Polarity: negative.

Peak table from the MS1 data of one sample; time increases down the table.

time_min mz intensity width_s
10.29 183.015 1.3e1 5
10.29 125.870 1.2e1 3
10.30 125.932 2.8e1 16
10.31 174.873 1.7e1 6
10.32 146.938 1.9e1 3
10.33 135.899 9.1e0 3
10.33 649.313 6.3e0 4
10.35 118.993 7.6e0 9
10.36 125.873 1.4e1 5
10.38 272.791 1.1e1 4
10.38 145.931 1.8e1 8
10.38 217.866 1.2e1 5
10.39 135.905 6.1e0 4
10.41 189.859 6.1e0 4
10.42 127.933 1.1e1 6
10.42 214.864 6.1e0 4
10.43 102.948 3.3e1 17
10.43 187.852 9.1e0 9
10.43 128.927 4.1e0 5
10.44 142.936 6.4e0 4
10.44 125.878 9.4e0 8
10.44 127.868 5.2e0 4
10.44 113.928 3.0e0 3
10.45 137.011 3.3e1 11
10.45 173.873 1.6e1 3
10.45 153.875 3.0e0 5
10.47 146.936 2.3e1 6
10.47 682.619 4.1e0 4
10.48 187.986 1.1e1 3
10.48 126.930 9.0e0 7
10.49 675.349 4.7e1 6
10.49 127.873 8.1e0 5
10.49 144.925 3.0e1 9
10.49 183.015 1.0e1 4
10.51 418.965 2.7e1 6
10.51 136.892 1.0e1 4
10.51 154.940 7.1e0 12
10.52 206.970 2.5e1 4
10.52 368.973 9.1e0 5
10.52 189.851 7.8e0 3
10.54 174.877 2.0e1 8
10.54 722.358 1.6e1 5
10.54 112.985 9.1e0 5
10.55 146.942 1.6e1 11
10.55 199.848 1.6e1 4
10.55 125.875 1.3e1 7
10.55 135.902 1.2e1 6
10.55 101.938 1.1e1 3
10.56 675.356 4.7e1 6
10.57 134.897 1.8e1 10
10.57 401.805 3.0e0 3
10.58 187.982 9.1e0 5
10.58 123.901 5.6e0 4
10.59 676.358 1.9e1 4
10.59 118.997 9.7e0 7
10.59 168.994 4.1e0 6
10.59 130.884 4.1e0 2
10.60 206.969 2.1e1 6
10.60 101.932 1.5e1 5
10.60 198.866 5.1e0 4
10.61 174.875 1.5e1 4
10.61 119.922 6.1e0 4
10.61 104.930 4.1e0 6
10.62 145.928 1.5e1 12
10.64 173.871 1.7e1 8
10.65 216.853 8.1e0 4
10.65 162.983 2.1e1 13
10.65 151.922 6.1e0 3
10.65 200.868 5.9e0 4
10.66 122.899 7.1e0 5
10.69 144.923 3.2e1 11
10.69 126.933 8.1e0 11
10.69 378.783 8.1e0 4
10.70 178.980 1.2e1 4
10.70 127.934 1.1e1 4
10.71 103.921 1.7e1 4
10.71 118.994 1.4e1 4
10.72 173.875 1.4e1 5
10.72 143.987 5.1e0 2
10.73 102.947 3.0e1 6
10.73 174.871 1.8e1 6
10.74 143.870 3.0e0 4
10.75 469.764 5.1e0 5
10.76 172.861 1.8e1 5
10.76 118.928 1.4e1 11
10.76 102.949 3.2e1 26
10.76 143.992 7.1e0 3
10.76 123.901 7.1e0 2
10.77 117.928 3.2e1 16
10.77 178.976 1.2e1 4
10.77 189.864 7.1e0 5
10.79 112.987 9.1e0 12
10.80 101.938 1.5e1 5
10.80 378.773 9.1e0 4
10.81 199.851 1.6e1 12
10.82 137.010 4.1e1 29
10.83 125.882 7.2e0 4
10.83 127.871 4.8e0 3
10.84 125.928 3.1e1 10
10.84 114.936 2.2e1 34
10.84 134.897 2.0e1 9
10.84 134.991 1.6e1 5
10.84 104.928 5.1e0 5
10.85 200.850 9.1e0 3
10.87 178.979 1.5e1 7
10.87 201.853 7.1e0 4
10.87 136.895 1.0e1 3
10.87 438.998 4.1e0 5
10.88 117.927 3.2e1 5
10.88 235.921 4.1e0 6
10.89 137.008 3.5e1 13
10.89 218.867 1.3e1 4
10.89 142.947 5.1e0 4
10.90 101.936 1.5e1 6
10.90 178.975 1.1e1 4
10.90 187.981 1.0e1 9
10.91 199.849 1.5e1 5
10.92 183.015 1.3e1 6
10.92 127.868 6.1e0 3
10.92 153.862 3.0e0 4
10.93 171.931 7.1e0 6
10.93 103.922 1.0e1 7
10.93 155.873 5.5e0 4
10.93 110.946 5.1e0 7
10.94 135.901 8.1e0 3
10.95 109.946 4.1e0 4
10.96 418.970 1.8e1 5
10.96 113.927 8.4e0 5
10.97 112.984 1.0e1 7
10.98 168.997 5.6e0 4
10.98 122.895 4.1e0 6
10.99 145.932 1.5e1 3
10.99 172.869 1.2e1 10
11.00 162.987 1.8e1 13
11.00 297.150 8.6e0 4
11.00 187.851 8.1e0 9
11.00 104.930 4.1e0 3
11.01 125.879 8.5e0 6
11.01 154.943 8.1e0 5
11.01 200.852 7.1e0 3
11.02 112.991 1.0e1 6
11.02 113.936 7.1e0 3
11.03 118.931 1.6e1 7
11.03 171.935 1.0e1 4
11.06 101.934 1.9e1 6
11.06 128.934 3.3e0 3
11.07 200.866 9.8e0 3
11.09 217.857 9.1e0 5
11.09 127.869 9.1e0 4
11.09 118.928 1.2e1 6
11.10 379.215 7.1e0 2
11.11 144.924 3.4e1 21
11.12 102.949 3.7e1 19
11.12 485.280 1.1e1 7
11.13 134.897 1.8e1 15
11.15 125.875 1.0e1 4
11.15 218.867 7.1e0 6
11.15 123.900 7.1e0 5
11.15 199.855 1.4e1 6
11.15 141.867 6.1e0 4
11.16 190.831 3.0e0 5
11.17 162.981 1.6e1 13
11.17 145.936 1.5e1 7
11.18 173.872 2.1e1 23
11.18 134.892 1.7e1 4
11.18 183.018 1.3e1 3
11.19 174.876 1.7e1 4
11.20 195.922 4.1e0 4
11.20 206.970 2.4e1 8
11.20 513.296 5.1e0 4
11.21 146.936 1.8e1 8
11.21 114.934 1.7e1 3
11.22 113.932 6.1e0 4
11.23 103.924 1.3e1 2
11.23 200.859 1.3e1 4
11.23 136.895 1.1e1 6
11.24 206.974 2.2e1 5
11.24 187.858 1.1e1 4
11.24 141.867 3.0e0 3
11.25 187.982 8.1e0 4
11.26 103.922 1.5e1 12
11.26 186.889 5.1e0 4
11.26 122.897 5.1e0 5
11.26 118.934 1.1e1 8
11.26 129.929 5.1e0 4
11.27 144.922 3.1e1 11
11.27 134.986 1.1e1 6
11.28 190.930 1.0e1 5
11.28 123.900 4.1e0 4
11.29 128.931 7.1e0 9
11.29 110.950 5.1e0 4
11.29 273.787 5.1e0 3
11.30 145.932 1.7e1 3
11.30 127.933 1.0e1 6
11.31 117.932 2.7e1 3
11.31 114.938 1.9e1 15
11.31 178.977 1.5e1 7
11.31 112.987 1.2e1 5
11.33 125.930 3.7e1 27
11.33 142.938 1.3e1 5
11.33 113.925 8.1e0 3
11.33 127.870 6.8e0 10
11.34 123.905 7.1e0 7
11.34 101.929 6.3e0 2
11.37 110.950 8.1e0 4
11.37 137.010 3.4e1 32
11.37 117.928 3.1e1 10
11.37 134.893 2.0e1 10
11.37 112.989 1.0e1 6
11.37 126.934 8.1e0 2
11.38 102.951 2.3e1 5
11.38 485.262 1.3e1 6
11.38 127.926 6.7e0 5
11.39 187.976 1.2e1 7
11.40 559.309 5.1e0 4
11.41 162.849 3.0e0 5
11.42 146.940 1.7e1 4
11.42 187.857 1.3e1 4
11.42 190.927 1.1e1 4
11.42 653.375 1.1e1 4
11.43 146.936 2.0e1 5
11.43 172.867 1.5e1 7
11.43 171.933 8.1e0 4
11.44 215.859 8.1e0 4
11.45 125.879 8.1e0 5
11.45 180.898 6.1e0 3
11.45 127.883 4.8e0 3
11.46 505.255 2.2e1 3
11.46 173.872 1.4e1 5
11.46 113.926 8.4e0 4
11.46 273.785 4.1e0 3
11.47 162.982 1.7e1 6
11.47 272.791 9.7e0 4
11.47 168.983 5.1e0 4
11.48 101.943 9.3e0 4
11.48 476.187 6.1e0 5
11.48 173.866 1.2e1 6
11.48 169.881 6.2e0 5
11.49 199.854 2.1e1 9
11.49 171.925 1.0e1 4
11.50 297.151 2.3e1 9
11.50 741.435 9.1e0 6
11.50 710.478 6.1e0 4
11.51 127.873 7.1e0 3
11.53 134.897 1.8e1 8
11.54 123.906 6.1e0 5
11.55 125.931 2.8e1 3
11.55 118.997 9.1e0 3
11.56 112.984 1.8e1 4
11.56 134.990 1.0e1 5
11.57 265.149 4.5e1 9
11.57 102.951 2.6e1 7
11.57 125.884 1.0e1 4
11.57 684.467 7.1e0 4
11.58 118.930 1.6e1 5
11.58 126.934 1.1e1 12
11.58 298.156 6.1e0 5
11.59 137.010 3.1e1 21
11.59 117.927 2.8e1 5
11.59 144.925 3.4e1 15
11.59 145.931 1.4e1 5
11.59 183.015 1.0e1 4
11.60 216.859 9.6e0 5
11.60 143.984 7.1e0 7
11.60 110.949 6.1e0 4
11.61 104.925 3.3e0 6
11.62 125.878 1.4e1 5
11.63 173.875 1.6e1 2
11.64 206.972 2.7e1 7
11.64 112.990 8.1e0 4
11.64 710.511 6.1e0 4
11.64 837.470 9.1e0 5
11.65 199.853 2.2e1 6
11.65 146.941 1.8e1 3
11.65 172.863 1.7e1 5
11.65 154.941 5.1e0 4
11.66 485.272 1.3e1 5
11.67 103.920 1.2e1 16
11.68 183.012 1.0e1 4
11.69 125.929 3.3e1 11
11.69 297.151 2.7e1 7
11.70 101.934 1.4e1 2
11.70 272.785 1.2e1 3
11.70 266.143 9.1e0 3
11.71 118.927 1.0e1 6
11.72 162.984 2.6e1 3
11.73 297.156 2.5e1 4
11.74 265.145 3.6e1 8
11.75 118.994 1.3e1 4
11.76 114.936 2.0e1 25
11.76 311.168 1.0e1 5
11.76 198.868 5.0e0 6
11.76 176.852 4.6e0 5
11.77 146.940 1.7e1 3
11.77 136.893 1.2e1 13
11.78 117.929 4.3e1 12
11.78 272.785 1.3e1 6
11.78 118.934 1.0e1 3
11.78 113.927 1.0e1 7
11.78 129.929 5.1e0 5
11.80 102.950 2.9e1 16
11.81 297.145 1.7e1 3
11.81 218.864 5.1e0 7
11.81 125.930 3.1e1 11
11.81 123.908 6.1e0 3
11.83 135.901 1.1e1 10
11.83 710.449 7.1e0 4
11.85 206.971 2.0e1 10
11.85 146.936 1.7e1 5
11.85 637.134 5.1e0 7
11.86 117.931 3.0e1 5
11.86 172.867 1.9e1 4
11.86 118.991 8.7e0 4
11.86 143.990 6.1e0 7
11.86 119.911 5.1e0 5
11.87 174.864 1.4e1 4
11.88 100.935 4.4e1 5
11.88 103.919 1.2e1 14
11.88 653.376 1.0e1 3
11.88 202.928 5.1e0 4
11.90 137.008 3.0e1 9
11.90 145.930 1.5e1 5
11.90 101.930 1.3e1 5
11.91 265.150 4.1e1 3
11.91 112.985 1.4e1 7
11.92 118.933 1.6e1 8
11.92 132.904 6.1e0 3
11.92 273.785 3.1e0 5
11.93 125.876 9.1e0 3
11.94 146.938 1.8e1 7
11.94 683.466 1.4e1 5
11.94 741.456 1.2e1 6
11.94 218.866 7.1e0 3
11.95 171.931 9.1e0 3
11.96 167.878 5.1e0 4
11.97 162.983 1.6e1 8
11.97 136.896 1.3e1 5
11.97 112.989 1.5e1 7
11.97 197.856 5.1e0 5
11.98 114.934 1.8e1 4
11.98 174.869 1.6e1 5
11.98 113.927 8.1e0 3
11.99 117.930 3.2e1 8
11.99 134.896 2.2e1 26
12.00 145.931 1.3e1 5
12.00 200.858 1.2e1 6
12.01 485.277 2.5e1 6
12.01 265.825 4.1e0 4
12.02 144.922 3.3e1 7
12.02 460.706 4.1e0 5
12.03 741.465 9.0e0 4
12.03 126.926 6.1e0 5
12.04 102.950 2.4e1 9
12.04 172.867 1.1e1 7
12.04 118.935 1.1e1 7
12.05 123.903 7.1e0 6
12.06 710.469 7.6e0 4
12.07 297.246 5.1e0 6
12.08 125.871 7.1e0 4
12.08 199.855 1.7e1 11
12.08 127.940 7.1e0 6
12.09 297.155 1.2e1 4
12.10 113.924 9.1e0 6
12.11 101.939 1.6e1 5
12.11 173.872 1.3e1 5
12.11 128.927 4.2e0 2
12.12 146.942 1.6e1 6
12.12 279.162 5.1e0 5
12.12 517.121 4.1e0 5
12.13 486.281 9.1e0 4
12.13 103.920 1.0e1 2
12.15 118.993 1.1e1 12
12.16 162.982 1.5e1 5
12.16 216.859 1.1e1 4
12.16 123.906 6.1e0 8
12.16 128.934 5.1e0 3
12.18 485.278 2.5e1 6
12.18 685.482 6.1e0 3
12.19 136.893 9.5e0 8
12.19 187.973 1.0e1 3
12.19 118.016 3.0e0 5
12.20 189.866 7.6e0 5
12.20 126.935 7.0e0 4
12.21 682.439 8.1e0 3
12.22 171.935 1.1e1 9
12.22 118.996 8.7e0 6
12.23 445.235 1.9e1 8
12.23 683.455 1.5e1 5
12.24 144.924 3.7e1 37
12.24 190.931 6.1e0 4
12.25 174.870 1.6e1 4
12.25 741.460 1.5e1 6
12.25 112.992 1.0e1 5
12.26 110.944 9.1e0 5
12.26 429.791 4.1e0 5
12.28 146.935 1.5e1 7
12.29 311.166 2.1e1 13
12.29 118.930 1.5e1 4
12.29 145.933 1.1e1 5
12.30 682.458 9.7e0 5
